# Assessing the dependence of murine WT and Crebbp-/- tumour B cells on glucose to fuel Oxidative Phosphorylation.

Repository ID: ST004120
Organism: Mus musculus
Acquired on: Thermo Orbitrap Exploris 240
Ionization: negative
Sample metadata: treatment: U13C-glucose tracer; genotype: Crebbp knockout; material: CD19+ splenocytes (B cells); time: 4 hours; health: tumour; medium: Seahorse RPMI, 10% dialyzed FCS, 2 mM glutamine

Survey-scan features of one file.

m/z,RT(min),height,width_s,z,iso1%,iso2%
157.123,0.14,8.5e5,5,-,-,-
163.062,0.20,1.4e6,9,-,-,-
157.123,0.22,8.7e5,7,-,-,-
80.965,0.28,1.0e6,8,-,-,-
135.093,0.39,1.6e6,12,-,-,-
81.046,0.44,2.0e6,19,-,-,-
157.123,0.47,8.4e5,6,-,-,-
80.965,0.48,1.1e6,17,-,-,-
163.062,0.51,1.4e6,17,-,-,-
157.123,0.56,8.1e5,7,-,-,-
206.047,0.56,5.9e5,46,-,-,-
135.093,0.62,1.6e6,7,-,-,-
237.124,0.62,7.5e5,43,-,-,-
81.046,0.64,2.0e6,4,-,-,-
81.046,0.67,1.9e6,5,-,-,-
157.123,0.69,8.5e5,7,-,-,-
94.981,0.70,9.0e5,9,-,-,-
163.062,0.76,1.4e6,6,-,-,-
80.965,0.76,1.0e6,12,-,-,-
157.123,0.81,8.2e5,9,-,-,-
157.123,0.90,8.4e5,5,-,-,-
149.108,0.90,5.8e5,43,-,-,-
163.062,0.92,1.5e6,8,-,-,-
94.981,0.92,9.5e5,18,-,-,-
81.046,0.94,1.9e6,5,-,-,-
135.093,1.00,1.6e6,6,-,-,-
163.062,1.02,1.5e6,12,-,-,-
94.981,1.08,9.3e5,15,-,-,-
135.093,1.12,1.6e6,7,-,-,-
80.965,1.19,1.1e6,15,-,-,-
885.550,1.20,9.0e6,6,1,52,14
834.529,1.20,5.1e6,6,1,54,24
747.518,1.20,2.5e6,16,-,-,-
883.534,1.20,2.1e6,7,1,52,-
786.529,1.20,1.9e6,6,1,44,15
857.519,1.20,1.9e6,7,1,49,27
810.530,1.20,1.5e6,6,1,48,24
838.562,1.20,9.2e5,6,1,52,17
806.498,1.20,8.8e5,8,1,57,-
773.534,1.20,8.4e5,16,-,-,-
760.514,1.20,6.6e5,8,1,56,-
465.304,1.20,6.4e5,7,1,28,-
73.030,1.22,6.1e5,30,-,-,-
746.513,1.25,2.6e6,17,-,-,-
766.541,1.25,1.9e6,20,1,48,13
762.508,1.25,1.8e6,17,1,55,-
748.528,1.25,1.5e6,20,1,46,-
790.540,1.25,1.5e6,18,1,50,16
738.508,1.25,1.2e6,19,1,49,-
788.524,1.25,1.1e6,17,1,44,-
750.545,1.25,1.0e6,21,1,49,-
774.545,1.25,8.7e5,16,1,56,-
722.513,1.25,7.6e5,20,1,43,-
772.529,1.25,6.4e5,17,-,-,-
752.561,1.25,6.1e5,22,1,50,-
697.291,1.26,3.6e6,11,1,35,8
298.943,1.26,2.0e6,9,1,7,5
764.525,1.26,1.1e6,18,1,53,-
655.422,1.26,8.5e5,11,1,50,13
325.184,1.26,7.5e5,13,1,19,-
265.148,1.28,1.1e6,11,1,15,-
421.226,1.28,8.4e5,11,1,24,-
311.169,1.28,7.3e5,15,-,-,-
740.525,1.28,6.4e5,17,-,-,-
281.249,1.31,1.1e6,15,1,22,36
255.222,1.31,9.6e5,12,-,-,-
283.253,1.31,9.0e5,6,1,18,-
209.085,1.31,7.4e5,9,1,14,-
866.555,1.31,6.9e5,20,1,55,-
742.540,1.31,6.3e5,21,1,51,14
818.556,1.32,3.4e6,19,1,45,-
842.555,1.32,2.1e6,19,1,52,-
821.575,1.32,1.8e6,23,1,33,-
311.296,1.32,1.3e6,17,-,-,-
251.096,1.32,1.2e6,8,1,12,-
847.591,1.32,6.6e5,24,-,-,-
283.260,1.34,2.5e6,9,1,15,-
792.539,1.34,1.8e6,19,1,45,-
80.965,1.34,1.2e6,6,-,-,-
868.571,1.34,1.1e6,18,1,55,-
149.108,1.34,7.1e5,37,-,-,-
73.030,1.34,6.3e5,8,-,-,-
255.241,1.35,9.9e5,11,-,-,-
283.264,1.37,1.2e8,17,1,19,2
844.571,1.37,1.4e6,23,1,56,-
255.233,1.38,1.8e8,16,1,17,1
820.571,1.38,3.8e6,23,-,-,-
227.202,1.38,2.2e6,16,1,18,-
846.588,1.38,1.2e6,23,-,-,-
269.249,1.38,1.1e6,18,1,21,-
239.060,1.38,9.1e5,14,1,10,12
806.592,1.38,7.5e5,23,-,-,-
794.555,1.38,6.4e5,22,-,-,-
202.079,1.40,3.1e6,20,1,16,-
157.123,1.40,1.3e6,28,-,-,-
357.301,1.40,1.0e6,17,1,24,-
94.981,1.40,9.8e5,8,-,-,-
413.197,1.40,9.6e5,14,1,33,-
347.280,1.40,9.4e5,15,1,20,-
870.587,1.40,8.3e5,23,-,-,-
713.575,1.40,6.9e5,13,-,-,-
205.160,1.40,6.4e5,19,-,-,-
255.229,1.41,3.6e6,15,1,18,-
135.093,1.41,1.9e6,27,-,-,-
695.564,1.41,1.6e6,13,1,43,12
723.595,1.41,1.1e6,11,1,45,12
763.561,1.41,6.8e5,20,1,56,-
393.278,1.43,1.4e6,15,-,-,-
255.242,1.43,1.1e6,11,1,14,-
329.270,1.43,9.0e5,15,1,24,-
165.041,1.43,8.0e5,16,-,-,-
283.275,1.43,7.6e5,9,-,-,-
667.533,1.45,7.6e5,13,-,-,-
163.062,1.46,1.9e6,21,-,-,-
165.041,1.49,1.3e6,6,-,-,-
584.357,1.51,5.8e6,12,1,31,6
556.326,1.54,7.2e6,11,1,26,5
157.123,1.54,8.2e5,37,-,-,-
237.124,1.57,1.5e6,28,-,-,-
81.046,1.60,2.2e6,53,-,-,-
171.103,1.60,5.9e5,7,1,13,-
237.124,1.61,2.0e6,4,1,13,-
183.082,1.65,5.2e7,7,1,10,1
182.076,1.65,2.1e6,4,1,13,8
139.093,1.65,7.7e5,7,1,9,-
80.965,1.68,1.4e6,22,-,-,-
169.098,1.71,1.9e6,18,1,9,-
163.062,1.72,1.4e6,5,-,-,-
94.981,1.80,1.1e6,26,-,-,-
73.030,1.81,6.5e5,181,-,-,-
184.086,1.84,1.4e6,14,-,-,-
377.142,1.84,8.5e5,43,-,-,-
75.009,1.89,1.6e7,4,-,-,-
75.009,1.91,2.0e7,5,-,-,-
163.062,1.92,1.5e6,6,-,-,-
135.093,1.92,1.2e6,7,-,-,-
91.022,1.92,9.2e5,11,-,-,-
75.009,1.95,3.0e7,4,-,-,-
94.981,1.97,1.1e6,18,-,-,-
91.022,1.98,9.9e5,4,1,5,-
75.009,2.00,3.8e7,3,1,0,-
75.009,2.01,4.1e7,4,1,0,-
163.062,2.01,1.6e6,6,-,-,-
135.093,2.05,1.7e6,8,-,-,-
75.009,2.06,4.3e7,5,1,0,1
75.009,2.11,4.3e7,4,1,3,-
163.062,2.12,1.6e6,6,-,-,-
75.009,2.14,4.3e7,7,1,3,-
81.046,2.14,2.2e6,6,-,-,-
135.093,2.18,2.1e6,7,-,-,-
94.981,2.20,1.1e6,5,-,-,-
157.123,2.20,9.0e5,6,-,-,-
75.009,2.24,3.9e7,5,-,-,-
81.046,2.26,3.5e6,5,-,-,-
75.009,2.29,3.4e7,4,-,-,-
75.009,2.32,3.0e7,8,-,-,-
135.093,2.32,3.9e6,8,-,-,-
157.123,2.32,1.8e6,7,-,-,-
81.046,2.35,5.1e6,6,-,-,-
163.062,2.40,1.7e6,17,-,-,-
135.093,2.42,4.7e6,6,1,9,-
157.123,2.42,2.4e6,6,-,-,-
94.981,2.42,1.3e6,13,-,-,-
176.010,2.42,1.3e6,10,1,8,-
237.124,2.42,1.3e6,7,-,-,-
241.217,2.43,5.9e5,21,-,-,-
135.093,2.46,4.9e6,7,-,-,-
149.108,2.46,1.7e6,21,1,10,-
163.062,2.46,1.7e6,11,-,-,-
281.249,2.46,7.3e5,21,1,22,-
94.066,2.46,5.9e5,20,1,8,-
157.123,2.48,2.5e6,7,1,12,-
94.981,2.48,1.3e6,16,-,-,-
200.119,2.48,1.3e6,18,1,14,-
81.046,2.49,6.3e6,12,1,5,-
129.019,2.49,6.7e5,17,-,-,-
115.076,2.49,6.5e5,3,1,17,-
186.104,2.51,2.1e6,20,1,12,-
238.108,2.51,8.0e5,19,1,14,-
381.203,2.51,6.9e5,15,-,-,-
98.025,2.51,5.9e5,418,-,-,-
556.326,2.52,7.8e6,4,1,28,5
584.357,2.52,5.5e6,5,1,31,6
237.124,2.52,4.4e6,7,1,12,1
115.076,2.52,2.0e6,3,1,6,-
171.066,2.52,1.4e6,4,-,-,-
110.025,2.52,9.7e5,4,-,-,-
409.236,2.52,5.9e5,4,1,23,-
183.082,2.54,2.8e8,3,1,10,-
182.076,2.54,1.1e7,3,-,-,-
139.093,2.54,3.8e6,3,-,-,-
202.079,2.54,3.0e6,5,1,13,-
101.061,2.54,2.4e6,3,-,-,-
157.051,2.54,1.0e6,4,-,-,-
157.087,2.54,9.0e5,4,-,-,-
209.046,2.54,7.3e5,3,-,-,-
226.109,2.54,6.4e5,3,-,-,-
87.045,2.55,9.9e5,4,-,-,-
85.030,2.55,8.1e5,12,-,-,-
80.965,2.68,1.0e6,42,-,-,-
135.093,2.72,1.7e6,7,-,-,-
166.054,2.79,8.1e6,29,-,-,-
81.046,2.79,2.0e6,12,-,-,-
157.123,2.82,8.5e5,8,-,-,-
135.093,2.86,1.7e6,21,-,-,-
94.981,2.90,1.4e6,17,-,-,-
80.965,2.96,9.9e5,7,-,-,-
157.123,2.96,8.5e5,13,-,-,-
178.051,2.97,1.4e6,10,1,9,4
81.046,3.07,2.1e6,5,-,-,-
163.062,3.10,1.5e6,9,-,-,-
80.965,3.16,9.3e5,4,-,-,-
81.046,3.21,2.0e6,20,-,-,-
157.123,3.21,8.4e5,5,-,-,-
166.018,3.22,1.5e6,11,1,4,5
163.062,3.22,1.4e6,16,-,-,-
135.093,3.31,1.7e6,16,-,-,-
81.046,3.33,2.0e6,7,-,-,-
80.965,3.33,1.0e6,20,-,-,-
157.123,3.38,8.7e5,10,-,-,-
135.093,3.44,1.7e6,9,-,-,-
94.981,3.53,1.9e6,13,-,-,-
163.062,3.53,1.4e6,9,-,-,-
157.123,3.53,8.5e5,4,-,-,-
81.046,3.55,2.0e6,15,-,-,-
92.035,3.55,1.5e6,16,-,-,-
89.024,3.56,1.1e6,15,1,7,7
157.123,3.61,8.7e5,9,-,-,-
94.981,3.66,2.0e6,11,-,-,-
135.093,3.66,1.7e6,13,-,-,-
186.104,3.66,8.3e5,55,-,-,-
81.046,3.67,2.0e6,6,-,-,-
163.062,3.70,1.4e6,21,-,-,-
94.981,3.72,2.1e6,6,-,-,-
80.965,3.72,1.0e6,6,-,-,-
80.965,3.83,1.0e6,7,-,-,-
94.981,3.86,2.1e6,7,-,-,-
135.093,3.86,1.7e6,7,-,-,-
163.062,3.94,1.4e6,8,-,-,-
135.093,3.97,1.7e6,8,-,-,-
157.123,3.98,8.8e5,25,-,-,-
128.035,4.00,9.4e5,7,-,-,-
186.104,4.00,8.9e5,105,-,-,-
94.981,4.01,2.2e6,11,-,-,-
163.062,4.06,1.4e6,4,-,-,-
128.035,4.08,1.3e6,5,-,-,-
81.046,4.12,2.1e6,15,-,-,-
135.093,4.12,1.7e6,11,-,-,-
237.091,4.14,5.8e6,16,1,9,5
448.179,4.14,8.2e5,17,1,14,7
411.057,4.14,6.8e5,16,1,10,10
128.035,4.20,1.6e6,7,-,-,-
163.062,4.25,1.5e6,14,-,-,-
135.093,4.26,1.6e6,4,-,-,-
157.123,4.26,9.0e5,4,-,-,-
128.035,4.31,2.2e6,7,1,8,3
130.087,4.33,6.3e5,15,-,-,-
94.981,4.34,2.3e6,7,-,-,-
135.093,4.37,1.6e6,7,-,-,-
80.965,4.37,1.0e6,4,-,-,-
163.062,4.42,1.5e6,4,-,-,-
135.093,4.43,1.7e6,4,-,-,-
80.965,4.43,1.0e6,4,-,-,-
169.098,4.43,7.3e5,114,-,-,-
81.046,4.47,2.1e6,7,-,-,-
157.123,4.47,8.6e5,8,-,-,-
163.062,4.50,1.4e6,4,-,-,-
94.981,4.51,2.4e6,12,-,-,-
169.098,4.54,8.1e5,6,-,-,-
80.965,4.56,1.1e6,21,-,-,-
94.981,4.59,2.5e6,9,-,-,-
81.046,4.61,2.1e6,7,-,-,-
237.124,4.61,7.3e5,191,-,-,-
163.062,4.64,1.4e6,8,-,-,-
81.046,4.68,2.0e6,10,-,-,-
135.093,4.73,1.6e6,7,-,-,-
94.981,4.74,2.5e6,11,-,-,-
130.087,4.74,6.0e5,16,1,7,-
81.046,4.84,2.1e6,28,-,-,-
163.062,4.89,1.4e6,26,-,-,-
94.981,4.92,2.5e6,5,-,-,-
94.981,4.95,2.5e6,4,-,-,-
94.981,5.01,2.5e6,6,-,-,-
94.981,5.20,2.6e6,10,-,-,-
80.965,5.24,1.1e6,40,-,-,-
166.054,5.26,8.8e6,160,-,-,-
81.046,5.27,1.8e6,8,-,-,-
163.062,5.27,1.4e6,7,-,-,-
135.093,5.27,1.4e6,19,-,-,-
116.929,5.27,7.8e5,4,-,-,-
194.906,5.27,7.3e5,4,-,-,-
94.981,5.30,2.4e6,5,-,-,-
81.046,5.38,1.7e6,5,-,-,-
163.062,5.43,1.4e6,8,-,-,-
170.997,5.48,8.5e5,99,-,-,-
172.958,5.51,8.5e5,50,-,-,-
81.046,5.55,1.6e6,29,-,-,-
135.093,5.55,1.2e6,8,-,-,-
172.958,5.57,8.8e5,11,-,-,-
94.981,5.62,2.7e6,5,-,-,-
377.142,5.66,8.6e5,222,-,-,-
163.062,5.71,1.4e6,21,-,-,-
80.965,5.71,1.1e6,7,-,-,-
135.093,5.73,1.1e6,8,-,-,-
124.122,5.76,2.1e6,6,-,-,-
172.958,5.77,9.5e5,25,-,-,-
124.122,5.80,2.3e6,7,1,6,-
169.098,5.80,9.2e5,87,-,-,-
135.093,5.83,1.1e6,5,-,-,-
163.062,5.85,1.4e6,6,-,-,-
80.965,5.85,1.1e6,16,-,-,-
166.054,5.93,8.9e6,29,-,-,-
135.093,5.96,1.0e6,6,-,-,-
80.917,5.97,8.9e5,10,-,-,-
78.919,5.97,7.9e5,7,-,-,-
114.056,5.97,6.3e5,5,-,-,-
163.062,5.99,1.4e6,6,-,-,-
166.054,6.04,8.1e6,21,-,-,-
135.093,6.04,1.0e6,4,-,-,-
163.062,6.05,1.4e6,14,-,-,-
94.981,6.07,2.6e6,6,-,-,-
114.056,6.08,1.7e6,9,1,6,-
135.093,6.11,9.9e5,10,-,-,-
94.981,6.16,2.7e6,33,-,-,-
172.958,6.18,9.9e5,6,-,-,-
197.808,6.25,6.2e5,3,-,-,-
163.062,6.27,1.3e6,7,-,-,-
170.833,6.30,6.0e5,13,-,-,-
96.970,6.32,3.3e6,5,-,-,-
226.996,6.32,2.0e6,15,1,8,34
170.997,6.35,1.0e6,55,1,4,-
197.808,6.36,2.2e6,4,-,-,-
195.811,6.36,1.6e6,4,-,-,-
199.805,6.36,1.1e6,4,-,-,-
417.180,6.36,7.5e5,11,1,21,31
288.909,6.38,6.5e5,11,-,-,-
457.145,6.38,5.8e5,17,1,17,48
96.970,6.39,6.0e6,5,-,-,-
208.935,6.39,5.5e6,11,-,-,-
210.932,6.39,2.3e6,12,-,-,-
286.912,6.39,1.5e6,11,-,-,-
215.033,6.39,6.1e5,12,-,-,-
98.967,6.42,2.9e6,7,-,-,-
330.919,6.42,2.0e6,12,1,23,46
312.908,6.42,1.7e6,13,1,25,45
96.970,6.44,9.4e6,9,-,-,-
196.065,6.44,1.3e6,9,-,-,-
169.098,6.44,1.2e6,15,1,9,-
92.928,6.44,1.1e6,7,-,-,-
246.057,6.49,7.7e6,24,1,8,40
98.967,6.49,3.3e6,3,-,-,-
92.928,6.49,1.2e6,6,-,-,-
287.052,6.50,1.9e6,7,1,12,4
96.970,6.55,1.1e7,5,1,1,38
197.808,6.55,8.3e5,5,-,-,-
195.811,6.55,5.9e5,5,-,-,-
98.967,6.61,4.5e6,13,1,1,-
96.970,6.63,1.1e7,9,-,-,-
196.065,6.66,1.2e6,6,-,-,-
197.808,6.67,3.8e6,4,-,-,-
195.811,6.67,2.7e6,4,-,-,-
199.805,6.67,1.8e6,4,-,-,-
92.928,6.67,1.4e6,8,-,-,-
134.895,6.67,1.3e6,4,-,-,-
80.965,6.67,1.1e6,5,-,-,-
94.925,6.67,1.1e6,20,-,-,-
87.009,6.67,7.5e5,38,-,-,-
304.016,6.67,6.9e5,7,-,-,-
208.935,6.69,5.8e6,7,-,-,-
210.932,6.69,2.5e6,7,-,-,-
286.912,6.69,1.6e6,6,-,-,-
288.909,6.69,7.6e5,6,-,-,-
94.981,6.72,2.1e6,18,-,-,-
226.996,6.73,2.2e6,13,1,7,35
163.062,6.75,1.3e6,25,-,-,-
170.833,6.75,8.7e5,13,-,-,-
187.092,6.76,1.4e6,4,-,-,-
225.066,6.76,1.2e6,6,-,-,-
80.965,6.76,1.2e6,6,-,-,-
223.069,6.79,3.6e6,9,-,-,-
80.965,6.81,1.1e6,9,-,-,-
94.981,6.83,2.5e6,6,-,-,-
134.895,6.84,7.5e5,4,-,-,-
187.092,6.86,2.7e6,7,-,-,-
94.981,6.87,2.7e6,3,-,-,-
377.142,6.90,7.7e5,34,-,-,-
166.054,6.93,8.2e6,66,1,6,-
163.062,6.95,1.3e6,16,-,-,-
80.965,6.98,1.1e6,9,-,-,-
172.958,7.03,1.4e6,15,-,-,-
118.051,7.12,1.5e6,3,-,-,-
118.051,7.20,2.7e6,7,1,4,-
304.134,7.20,2.2e6,10,1,6,2
292.016,7.20,6.1e5,9,-,-,-
163.062,7.22,1.3e6,11,-,-,-
165.019,7.26,7.5e5,20,1,9,-
163.062,7.28,1.3e6,4,-,-,-
124.007,7.28,6.8e5,3,-,-,-
172.958,7.29,1.1e6,16,-,-,-
73.030,7.31,5.9e5,250,-,-,-
